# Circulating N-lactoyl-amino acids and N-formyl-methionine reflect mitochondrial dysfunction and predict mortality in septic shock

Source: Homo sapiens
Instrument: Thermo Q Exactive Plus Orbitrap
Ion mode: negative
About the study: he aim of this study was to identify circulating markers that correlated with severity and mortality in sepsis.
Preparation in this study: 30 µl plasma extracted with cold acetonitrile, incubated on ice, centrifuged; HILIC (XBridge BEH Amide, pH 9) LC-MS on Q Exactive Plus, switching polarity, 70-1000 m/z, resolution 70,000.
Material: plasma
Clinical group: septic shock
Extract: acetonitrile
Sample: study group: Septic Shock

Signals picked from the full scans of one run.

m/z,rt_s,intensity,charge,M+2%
116.031,295,1.8e5,-,-
476.025,295,1.7e5,-,-
189.040,295,1.5e5,-,-
333.057,295,1.1e5,-,-
174.077,295,1.1e5,-,-
104.036,295,1.1e5,-,-
123.962,295,1.0e5,-,-
84.046,295,7.9e4,-,-
534.050,295,6.9e4,-,-
477.113,295,6.1e4,-,-
123.056,295,4.5e4,-,-
81.953,295,4.5e4,-,-
281.067,296,6.3e5,-,-
206.010,296,6.2e5,-,-
326.109,296,5.2e5,1,-
156.053,296,2.6e5,-,-
105.019,296,2.3e5,-,-
210.038,296,2.0e5,-,-
223.098,296,2.0e5,-,-
181.966,296,1.5e5,-,-
179.108,296,1.1e5,-,-
285.095,296,1.1e5,-,-
164.000,296,9.4e4,-,-
353.007,296,9.4e4,-,-
150.017,296,9.2e4,-,-
145.014,296,9.2e4,-,-
229.083,296,8.5e4,-,-
183.963,296,6.7e4,-,-
145.051,296,5.6e4,-,-
345.003,296,5.5e4,-,-
199.059,296,3.5e4,-,-
185.057,297,2.1e5,-,-
338.109,297,1.9e5,-,-
192.030,297,1.4e5,-,-
349.125,297,1.0e5,-,-
130.051,298,4.3e5,-,-
102.056,298,3.7e5,-,-
169.062,298,3.4e5,-,-
293.069,298,2.1e5,-,-
158.119,298,1.9e5,-,-
334.082,298,1.3e5,-,-
283.030,298,1.2e5,-,-
109.041,298,1.1e5,-,-
202.109,298,1.1e5,-,-
262.130,298,9.5e4,-,-
194.026,298,5.4e4,-,-
158.989,298,4.5e4,-,-
245.043,300,3.1e5,-,-
99.007,300,2.2e5,-,-
247.093,300,9.9e4,-,-
282.033,300,4.0e4,-,-
261.029,301,6.4e5,-,-
193.018,301,3.5e5,-,-
128.072,301,3.2e5,-,-
245.139,301,2.7e5,-,-
116.972,301,2.1e5,-,-
332.130,301,1.7e5,-,-
288.014,301,1.2e5,-,-
442.193,301,1.1e5,-,-
103.004,302,8.7e5,-,-
213.113,302,7.0e5,-,-
160.062,302,6.7e5,-,-
326.146,302,5.9e5,1,-
248.072,302,5.3e5,-,-
291.103,302,5.2e5,-,-
142.051,302,4.5e5,-,-
125.007,302,3.2e5,-,-
163.025,302,2.7e5,-,-
340.125,302,2.3e5,-,-
278.062,302,2.2e5,-,-
313.115,302,2.0e5,-,-
125.004,302,2.0e5,-,-
512.171,302,1.5e5,-,-
353.157,302,1.5e5,-,-
78.986,302,1.4e5,-,-
209.067,302,1.3e5,-,-
264.088,302,1.0e5,-,-
368.020,302,9.0e4,-,-
115.003,302,7.8e4,-,-
230.078,302,5.7e4,-,-
187.072,303,7.4e5,-,-
111.020,303,6.5e5,-,-
219.046,303,4.8e5,-,-
243.124,303,3.5e5,-,-
366.151,303,3.4e5,-,-
305.023,303,3.2e5,-,-
185.066,303,3.1e5,-,-
299.136,303,2.9e5,-,-
241.108,303,2.3e5,-,-
332.166,303,2.3e5,-,-
225.054,303,2.0e5,-,-
302.155,303,1.6e5,-,-
292.140,303,1.6e5,-,-
178.054,303,1.6e5,-,-
108.030,303,1.2e5,-,-
437.135,303,1.2e5,-,-
344.134,303,1.0e5,-,-
357.161,304,8.3e5,-,-
360.131,304,8.0e5,1,-
185.057,304,7.8e5,-,-
272.098,304,7.0e5,-,-
364.162,304,5.0e5,-,-
296.135,304,4.7e5,-,-
89.022,304,3.8e5,-,-
264.073,304,3.6e5,-,-
321.080,304,3.3e5,-,-
113.020,304,2.5e5,-,-
133.014,304,2.2e5,-,-
173.093,304,2.2e5,-,-
205.053,304,1.9e5,-,-
89.015,304,1.6e5,-,-
269.060,304,1.4e5,-,-
246.981,304,1.3e5,-,-
235.020,304,1.3e5,-,-
72.009,304,1.1e5,-,-
178.072,304,1.1e5,-,-
185.047,304,1.0e5,-,-
369.121,304,8.2e4,-,-
179.063,305,6.9e5,-,-
112.017,305,5.9e5,-,-
401.698,305,5.8e5,2,-
201.113,305,5.5e5,-,-
259.013,305,5.3e5,-,-
275.108,305,3.6e5,-,-
89.027,305,3.5e5,-,-
240.099,305,3.1e5,-,-
259.077,305,2.5e5,-,-
370.182,305,2.4e5,-,-
84.009,305,2.4e5,-,-
289.124,305,2.4e5,-,-
217.019,305,2.2e5,-,-
267.079,305,2.1e5,-,-
241.093,305,2.0e5,-,-
96.009,305,1.9e5,-,-
128.005,305,1.7e5,-,-
224.066,305,1.4e5,-,-
89.020,305,1.4e5,-,-
255.072,305,1.2e5,-,-
263.013,305,1.2e5,-,-
167.013,305,9.3e4,-,-
119.079,305,8.6e4,-,-
225.077,305,6.8e4,-,-
203.068,307,5.9e5,-,-
215.041,307,4.8e5,-,-
127.001,307,4.4e5,-,-
129.019,307,4.3e5,-,-
253.057,307,4.2e5,-,-
278.118,307,4.1e5,-,-
191.056,307,3.4e5,-,-
185.083,307,3.3e5,-,-
407.096,307,3.2e5,-,-
179.135,307,3.0e5,-,-
88.004,307,2.4e5,-,-
201.038,307,2.4e5,-,-
73.018,307,2.3e5,-,-
119.031,307,2.2e5,-,-
89.052,307,2.1e5,-,-
270.092,307,1.7e5,-,-
293.176,307,1.7e5,-,-
185.159,307,1.6e5,-,-
327.101,307,1.6e5,-,-
84.017,307,1.2e5,-,-
389.086,307,1.2e5,-,-
371.126,307,1.2e5,-,-
158.046,307,1.1e5,-,-
114.992,307,9.9e4,-,-
328.107,307,7.5e4,-,-
162.023,308,8.3e5,-,-
317.092,308,8.3e5,-,-
182.997,308,7.4e5,-,-
112.986,308,4.8e5,-,-
312.094,308,4.4e5,-,-
145.062,308,4.2e5,-,-
237.091,308,4.0e5,-,-
175.025,308,2.9e5,-,-
249.062,308,2.8e5,-,-
369.110,308,2.2e5,-,-
325.125,308,2.1e5,-,-
86.052,308,1.8e5,-,-
244.076,308,1.8e5,-,-
133.051,308,1.7e5,-,-
86.025,308,1.6e5,-,-
183.061,308,1.6e5,-,-
201.125,308,1.3e5,-,-
92.064,308,1.2e5,-,-
365.164,308,1.1e5,-,-
196.073,309,6.9e5,-,-
202.120,309,6.6e5,-,-
162.059,309,6.2e5,-,-
171.066,309,4.2e5,-,-
378.150,309,3.9e5,-,-
113.029,309,3.6e5,-,-
317.130,309,3.5e5,-,-
81.035,309,3.3e5,-,-
314.093,309,3.2e5,-,-
401.076,309,3.2e5,-,-
183.077,309,3.0e5,-,-
88.041,309,2.7e5,-,-
161.038,309,2.4e5,-,-
127.051,309,2.1e5,-,-
118.045,309,1.9e5,-,-
271.067,309,1.7e5,-,-
329.109,309,1.7e5,-,-
318.114,309,1.7e5,-,-
171.028,309,1.4e5,-,-
110.025,309,1.3e5,-,-
243.135,309,1.2e5,-,-
388.095,309,9.3e4,-,-
548.173,309,7.5e4,-,-
311.110,310,8.1e5,-,-
153.017,310,7.9e5,-,-
434.026,310,7.7e5,-,-
269.088,310,7.3e5,-,-
112.017,310,7.1e5,-,-
76.040,310,6.8e5,-,-
364.137,310,6.5e5,-,-
219.064,310,5.2e5,-,-
231.082,310,4.9e5,-,-
107.035,310,4.9e5,-,-
159.077,310,4.2e5,-,-
153.092,310,3.9e5,-,-
227.079,310,3.9e5,-,-
77.016,310,3.8e5,-,-
192.045,310,3.7e5,-,-
88.012,310,3.6e5,-,-
120.057,310,3.6e5,-,-
370.156,310,3.6e5,-,-
104.062,310,3.1e5,-,-
377.146,310,2.8e5,-,-
204.052,310,2.6e5,-,-
71.016,310,2.6e5,-,-
120.045,310,2.4e5,-,-
153.059,310,2.2e5,-,-
559.209,310,2.1e5,-,-
568.321,310,1.8e5,-,-
107.042,310,1.3e5,-,-
178.044,310,1.3e5,-,-
257.071,310,1.2e5,-,-
162.052,310,9.9e4,-,-
104.035,311,8.3e5,-,-
244.094,311,8.0e5,-,-
163.061,311,7.8e5,-,-
122.045,311,7.7e5,-,-
283.103,311,5.5e5,-,-
135.024,311,5.0e5,-,-
102.046,311,4.8e5,-,-
87.045,311,4.3e5,-,-
117.033,311,3.7e5,-,-
135.048,311,3.4e5,-,-
94.039,311,3.1e5,-,-
152.056,311,2.8e5,-,-
110.045,311,2.8e5,-,-
169.070,311,2.7e5,-,-
207.051,311,2.3e5,-,-
111.009,311,1.7e5,-,-
303.112,311,1.5e5,-,-
86.970,311,1.5e5,-,-
86.001,311,1.5e5,-,-
210.071,311,1.4e5,-,-
381.102,311,1.4e5,-,-
552.192,311,1.3e5,-,-
226.057,311,1.1e5,-,-
117.019,312,7.1e5,-,-
431.161,312,6.3e5,-,-
261.059,312,5.2e5,-,-
99.045,312,4.9e5,-,-
282.084,312,4.4e5,-,-
156.027,312,3.9e5,-,-
324.072,312,3.8e5,-,-
368.049,312,3.4e5,-,-
547.169,312,2.9e5,-,-
412.039,312,2.4e5,-,-
184.992,312,2.3e5,-,-
186.077,312,2.1e5,-,-
92.038,312,2.0e5,-,-
91.059,312,1.9e5,-,-
151.059,312,1.5e5,-,-
313.068,314,7.5e5,-,-
211.061,314,4.2e5,-,-
282.120,314,4.2e5,-,-
215.068,314,2.9e5,-,-
375.130,314,1.9e5,-,-
353.120,314,1.8e5,-,-
178.072,314,8.5e4,-,-
162.041,315,2.4e5,-,-
217.108,315,1.6e5,-,-
109.041,315,1.6e5,-,-
193.072,315,1.3e5,-,-
126.020,315,1.0e5,-,-
146.025,315,9.9e4,-,-
546.173,315,9.6e4,-,-
125.036,315,9.4e4,-,-
193.035,315,8.4e4,-,-
128.010,315,8.1e4,-,-
189.003,316,7.6e5,-,-
267.110,316,5.8e5,-,-
287.089,316,4.5e5,-,-
311.666,316,4.2e5,-,-
319.067,316,3.7e5,-,-
209.030,316,3.1e5,-,-
284.145,316,2.8e5,-,-
195.089,316,2.2e5,-,-
195.051,316,1.5e5,-,-
230.103,316,1.4e5,-,-
217.048,316,1.4e5,-,-
157.037,316,1.2e5,-,-
96.970,316,1.0e5,-,-
122.025,316,7.9e4,-,-
96.021,317,7.2e5,-,-
245.043,317,5.3e5,-,-
278.125,317,5.2e5,-,-
286.025,317,5.0e5,-,-
183.029,317,4.8e5,-,-
278.071,317,4.2e5,-,-
145.014,317,3.7e5,-,-
365.073,317,3.7e5,-,-
211.028,317,3.2e5,-,-
258.987,317,2.2e5,-,-
256.094,317,2.0e5,-,-
225.088,317,1.9e5,-,-
168.981,317,1.9e5,-,-
117.929,317,1.8e5,-,-
158.082,317,1.4e5,-,-
123.902,317,1.0e5,-,-
123.007,317,8.7e4,-,-
156.005,317,5.2e4,-,-
200.986,318,4.8e5,-,-
187.098,318,3.5e5,-,-
278.981,318,3.4e5,-,-
386.060,318,2.0e5,-,-
81.009,318,1.7e5,-,-
181.001,318,1.6e5,-,-
112.999,318,1.6e5,-,-
142.051,318,1.1e5,-,-
143.071,318,6.7e4,-,-
117.056,319,9.4e4,-,-
131.071,319,4.9e4,-,-
315.093,321,8.3e5,-,-
264.998,321,6.1e5,-,-
366.109,321,4.7e5,-,-
321.113,321,3.1e5,-,-
415.183,321,1.5e5,-,-
809.349,321,1.4e5,-,-
160.062,321,1.2e5,-,-
90.010,321,7.2e4,-,-
126.031,321,5.2e4,-,-
157.062,322,1.7e5,-,-
88.041,323,2.9e5,-,-
269.088,323,2.2e5,-,-
394.859,323,5.9e4,-,-
343.074,324,7.2e5,-,-
200.033,324,3.8e5,-,-
435.031,324,2.9e5,-,-
277.033,324,2.8e5,-,-
168.991,324,2.6e5,-,-
441.051,324,1.6e5,-,-
217.012,324,1.6e5,-,-
283.053,324,1.4e5,-,-
338.058,324,1.4e5,-,-
233.007,324,1.4e5,-,-
238.093,324,1.3e5,-,-
105.047,324,1.3e5,-,-
157.001,325,5.2e5,-,-
201.017,325,4.6e5,-,-
238.994,325,4.6e5,-,-
187.001,325,4.1e5,-,-
190.011,325,3.1e5,-,-
156.978,325,2.8e5,-,-
143.970,325,2.3e5,-,-
338.969,325,1.4e5,-,-
214.049,325,1.0e5,-,-
498.908,325,7.0e4,-,-
438.904,325,6.2e4,-,-
336.971,327,6.9e5,-,-
156.968,327,6.6e5,-,-
434.948,327,5.3e5,-,-
338.929,327,4.9e5,-,-
436.906,327,2.4e5,-,-
532.925,327,2.0e5,-,-
134.944,327,1.4e5,-,-
436.946,327,1.4e5,-,-
454.919,328,5.9e5,1,-
97.977,328,5.3e5,-,-
132.946,328,4.6e5,-,-
354.925,328,4.4e5,-,-
237.953,328,3.7e5,-,-
552.896,328,3.1e5,-,-
648.853,328,2.9e5,-,-
842.830,328,2.6e5,-,-
531.883,328,1.6e5,-,-
650.852,328,1.6e5,-,-
435.904,328,1.4e5,-,-
122.960,328,1.4e5,-,-
391.896,328,1.4e5,-,-
534.884,328,1.2e5,-,-
356.923,328,1.0e5,-,-
690.810,328,9.0e4,-,-
940.807,328,8.9e4,-,-
314.931,328,8.7e4,-,-
629.861,328,8.3e4,-,-
